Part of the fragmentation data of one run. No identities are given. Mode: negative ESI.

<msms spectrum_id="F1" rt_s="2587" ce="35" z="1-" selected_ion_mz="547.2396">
<masses>157.082 161.094 175.067 191.063 193.030 209.150 232.921 293.292 311.215 337.085 353.337 371.252 411.231 415.247 429.238 459.389 467.483 485.327 487.216 498.218 499.227 501.176 503.177 505.465 511.179 514.208 528.224 529.392</masses>
<heights>52 125 230 41 47 174 114 53 46 67 161 676 38 147 313 65 206 106 1000 76 54 63 65 125 170 37 129 954</heights>
</msms>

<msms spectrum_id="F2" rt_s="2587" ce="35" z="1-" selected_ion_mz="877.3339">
<masses>367.265 399.187 411.158 417.328 465.066 530.141 539.267 697.287 700.393 703.432 704.947 715.363 745.629 747.176 761.624 770.751 777.106 787.180 789.191 790.443 791.123 816.332 833.069 841.355 845.453 846.733 858.605 859.404</masses>
<heights>113 110 59 49 115 43 85 75 82 47 55 222 51 283 46 42 57 62 577 153 66 57 1000 75 56 101 129 616</heights>
</msms>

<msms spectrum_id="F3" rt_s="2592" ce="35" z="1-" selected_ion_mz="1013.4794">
<masses>479.968 537.177 553.197 588.240 674.222 837.272 926.276 934.427 935.136 953.291 969.250 971.302 995.401</masses>
<heights>209 100 118 302 242 192 403 269 386 100 1000 174 916</heights>
</msms>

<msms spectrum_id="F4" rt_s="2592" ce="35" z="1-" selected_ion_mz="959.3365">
<masses>351.380 413.351 445.105 535.221 547.181 561.511 591.445 663.782 711.521 717.666 779.213 783.575 793.237 795.201 804.479 820.593 838.303 855.443 871.018 910.694 915.340 940.219 941.635</masses>
<heights>94 282 117 331 139 88 124 146 190 288 282 73 88 234 257 185 109 323 161 80 575 109 1000</heights>
</msms>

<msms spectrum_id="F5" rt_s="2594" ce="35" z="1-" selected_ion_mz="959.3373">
<masses>327.321 355.353 422.723 459.179 545.150 563.016 591.388 602.901 616.740 687.391 690.414 711.544 749.690 783.564 795.680 797.255 827.421 841.368 865.321 869.071 871.487 872.217 895.659 911.493 915.338 925.377 941.220</masses>
<heights>140 93 69 101 102 117 490 100 69 62 239 85 194 173 148 77 197 250 313 69 77 366 171 283 921 116 1000</heights>
</msms>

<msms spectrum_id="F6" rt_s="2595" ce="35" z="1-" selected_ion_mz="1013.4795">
<masses>447.254 449.549 544.190 615.410 681.951 758.301 833.316 837.943 848.408 852.317 916.356 923.304 927.055 968.932 969.622</masses>
<heights>64 83 213 69 112 168 247 418 63 342 176 189 126 1000 251</heights>
</msms>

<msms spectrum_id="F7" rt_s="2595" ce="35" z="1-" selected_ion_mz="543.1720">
<masses>176.099 191.091 217.125 235.033 259.108 379.240 397.223 499.181</masses>
<heights>42 138 41 1000 23 115 120 90</heights>
</msms>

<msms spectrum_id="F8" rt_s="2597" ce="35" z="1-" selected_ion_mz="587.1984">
<masses>173.043 293.151 413.243 417.301 431.207 449.200 543.256 569.328</masses>
<heights>134 21 556 29 1000 196 27 30</heights>
</msms>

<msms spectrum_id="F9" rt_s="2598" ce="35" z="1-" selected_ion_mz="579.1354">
<masses>284.079 285.120 309.159 327.193 357.268 429.108 447.171 459.203 561.313</masses>
<heights>90 1000 24 88 33 24 839 35 29</heights>
</msms>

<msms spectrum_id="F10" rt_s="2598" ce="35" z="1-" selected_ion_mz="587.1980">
<masses>173.044 413.247 417.182 431.083 449.231 569.376</masses>
<heights>124 508 28 1000 191 26</heights>
</msms>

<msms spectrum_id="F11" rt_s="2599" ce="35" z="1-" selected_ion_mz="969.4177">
<masses>358.945 417.272 432.187 433.452 441.369 463.110 485.156 503.221 579.333 601.450 609.286 631.549 637.332 668.370 700.269 760.097 792.284 793.458 805.267 821.150 883.615 893.549 925.338 927.398 933.537 937.296 942.441 951.528</masses>
<heights>72 80 117 87 87 449 403 145 131 79 87 168 134 182 161 274 175 1000 146 187 102 307 628 79 419 203 139 794</heights>
</msms>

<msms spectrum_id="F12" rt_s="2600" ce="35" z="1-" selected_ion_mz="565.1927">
<masses>207.012 327.134 339.260 356.087 356.707 505.329 518.549 547.336</masses>
<heights>20 581 1000 28 170 88 26 96</heights>
</msms>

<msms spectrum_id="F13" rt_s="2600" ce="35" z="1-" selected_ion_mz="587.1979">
<masses>173.011 174.120 193.057 299.230 413.123 414.248 415.226 417.221 431.138 432.215 433.175 447.198 449.237 450.234 451.179 529.195 531.233 543.213 545.239 570.379 571.300</masses>
<heights>127 86 21 22 282 579 257 52 462 1000 439 32 72 205 75 25 28 37 92 44 101</heights>
</msms>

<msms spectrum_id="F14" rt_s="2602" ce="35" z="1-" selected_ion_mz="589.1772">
<masses>173.076 174.075 175.100 413.153 414.211 415.223 417.140 431.249 432.247 433.243 447.212 449.201 450.288 451.278 529.328 531.337 544.410 545.341 559.324 570.336 571.316</masses>
<heights>163 81 38 309 607 283 78 556 1000 532 48 100 219 103 47 36 22 100 32 21 123</heights>
</msms>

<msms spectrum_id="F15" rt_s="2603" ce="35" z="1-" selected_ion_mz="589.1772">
<masses>173.047 174.127 175.165 193.194 393.126 402.285 413.257 414.292 415.130 416.250 418.380 431.433 432.432 433.261 434.233 448.190 450.196 451.212 452.149 491.374 503.413 532.311 542.365 544.913 546.266 554.577 571.386 572.376</masses>
<heights>177 127 146 98 129 121 135 127 581 353 88 159 364 1000 679 145 98 216 98 112 81 148 286 117 418 90 238 441</heights>
</msms>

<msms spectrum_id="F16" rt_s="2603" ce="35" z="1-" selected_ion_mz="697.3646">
<masses>269.196 337.088 341.399 359.392 503.430 520.682 521.430 535.326 561.510 566.135 567.368 577.298 579.578 617.379 623.424 637.376 652.361 653.231 661.301 678.586 679.372</masses>
<heights>21 24 105 171 142 58 324 42 33 38 27 41 26 110 28 186 28 37 64 315 1000</heights>
</msms>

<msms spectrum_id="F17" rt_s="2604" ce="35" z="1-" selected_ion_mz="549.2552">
<masses>310.991 489.375 503.163 531.235</masses>
<heights>23 25 1000 43</heights>
</msms>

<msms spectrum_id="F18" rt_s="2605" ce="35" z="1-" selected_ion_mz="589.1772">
<masses>175.147 235.123 374.283 399.095 404.275 413.200 414.174 415.205 416.312 417.299 418.363 425.196 432.248 433.242 434.283 514.055 515.254 524.618 525.966 528.335 530.263 532.520 542.116 546.185 560.281 567.875 572.131 573.132</masses>
<heights>179 127 135 199 129 178 256 532 348 114 231 106 507 1000 781 102 134 103 121 201 130 154 163 655 149 177 721 168</heights>
</msms>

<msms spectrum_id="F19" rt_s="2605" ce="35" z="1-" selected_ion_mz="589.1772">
<masses>173.049 217.037 268.164 312.852 335.230 336.890 341.327 375.038 393.320 397.732 415.350 429.287 435.356 442.339 449.318 462.494 471.112 489.913 503.461 506.976 517.445 531.419 547.095 547.787 549.076 555.585 559.356 573.238</masses>
<heights>82 156 33 37 68 93 78 48 71 63 346 33 97 75 98 60 44 133 142 141 101 250 750 65 49 217 146 1000</heights>
</msms>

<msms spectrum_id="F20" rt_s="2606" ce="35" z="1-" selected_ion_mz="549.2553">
<masses>311.035 489.332 503.196 531.381</masses>
<heights>36 22 1000 27</heights>
</msms>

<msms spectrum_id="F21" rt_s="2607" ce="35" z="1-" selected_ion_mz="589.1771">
<masses>175.017 231.043 233.193 253.201 274.718 297.144 369.172 404.973 411.300 415.124 429.300 434.125 435.204 455.316 459.200 469.684 473.281 505.533 511.317 531.249 545.351 547.337 562.999 571.298 573.349</masses>
<heights>48 56 47 35 35 22 20 24 20 162 22 93 22 35 120 20 100 26 32 316 24 37 68 48 1000</heights>
</msms>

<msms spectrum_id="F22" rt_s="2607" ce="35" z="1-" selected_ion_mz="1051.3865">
<masses>383.266 424.882 494.948 505.056 507.363 661.143 692.789 698.538 740.019 751.345 833.316 845.711 872.029 875.300 875.958 904.538 915.719 989.386 1033.320</masses>
<heights>242 244 174 186 162 187 187 150 292 127 151 115 221 1000 441 479 280 817 407</heights>
</msms>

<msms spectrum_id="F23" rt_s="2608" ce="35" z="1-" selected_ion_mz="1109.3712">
<masses>545.290 619.569 753.928 761.562 915.724 929.665 930.483 933.345 988.344 1061.133 1066.011 1091.644</masses>
<heights>82 32 89 54 65 82 42 1000 126 39 43 437</heights>
</msms>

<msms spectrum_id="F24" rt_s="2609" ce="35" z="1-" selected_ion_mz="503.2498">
<masses>148.975 160.882 178.804 191.076 251.000 275.231 283.161 293.185 299.348 310.870 323.376 341.298 422.132 423.247 443.202 457.187 458.938 461.256 465.292 468.336 469.475 483.144 484.335 485.305 487.249</masses>
<heights>276 23 28 189 123 68 21 162 39 220 28 53 24 81 51 81 39 78 57 23 71 47 520 1000 27</heights>
</msms>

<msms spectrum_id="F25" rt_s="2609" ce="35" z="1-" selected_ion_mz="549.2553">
<masses>155.157 327.361 332.140 333.699 337.161 343.325 355.290 373.217 374.405 377.203 411.407 417.304 432.420 442.146 446.260 471.429 487.532 488.338 489.356 490.258 503.305 504.316 506.353 507.407 508.605 514.295 531.206 532.175</masses>
<heights>121 115 111 71 87 75 109 166 436 133 65 124 192 79 118 273 194 100 316 296 250 170 613 244 120 209 842 1000</heights>
</msms>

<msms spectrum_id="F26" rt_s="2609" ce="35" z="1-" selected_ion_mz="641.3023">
<masses>447.364 465.254 579.319 581.311 609.223 623.289</masses>
<heights>52 1000 61 86 47 161</heights>
</msms>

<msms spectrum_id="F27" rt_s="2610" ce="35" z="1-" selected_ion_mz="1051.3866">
<masses>383.238 460.942 563.329 565.423 593.383 665.107 678.724 739.864 743.280 756.991 875.151 889.261 931.420 963.590 989.255 991.493 1007.263 1021.228 1033.141</masses>
<heights>70 254 160 110 119 89 119 180 342 153 1000 278 551 109 142 312 632 211 612</heights>
</msms>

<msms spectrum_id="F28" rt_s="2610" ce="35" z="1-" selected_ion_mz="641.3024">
<masses>447.336 465.310 579.317 581.349 609.089 623.239</masses>
<heights>52 1000 64 76 27 145</heights>
</msms>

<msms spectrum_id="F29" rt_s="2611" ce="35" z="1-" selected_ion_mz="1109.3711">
<masses>493.313 563.451 583.510 697.495 735.443 771.202 831.401 915.604 933.414 1004.123 1009.425 1019.610 1021.813 1055.333 1064.849 1072.129 1073.571 1091.449</masses>
<heights>43 48 46 26 39 52 25 44 1000 87 30 46 30 78 82 62 66 141</heights>
</msms>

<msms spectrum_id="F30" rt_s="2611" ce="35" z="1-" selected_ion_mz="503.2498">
<masses>149.075 179.117 191.029 220.964 293.058 310.963 341.102 383.262 423.352 443.354 469.412 484.160 485.317 487.357</masses>
<heights>40 24 23 38 50 52 36 36 25 44 49 195 1000 47</heights>
</msms>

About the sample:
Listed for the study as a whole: Petroselinum crispum, blank sample
MS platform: LTQ-FT (Thermo Fisher Scientific)
This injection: cultivar: Paramount; organism: Petroselinum crispum; treatment: greenhouse grown; tissue: shoot
Dataset: LC-MS analysis of parsley
Accession: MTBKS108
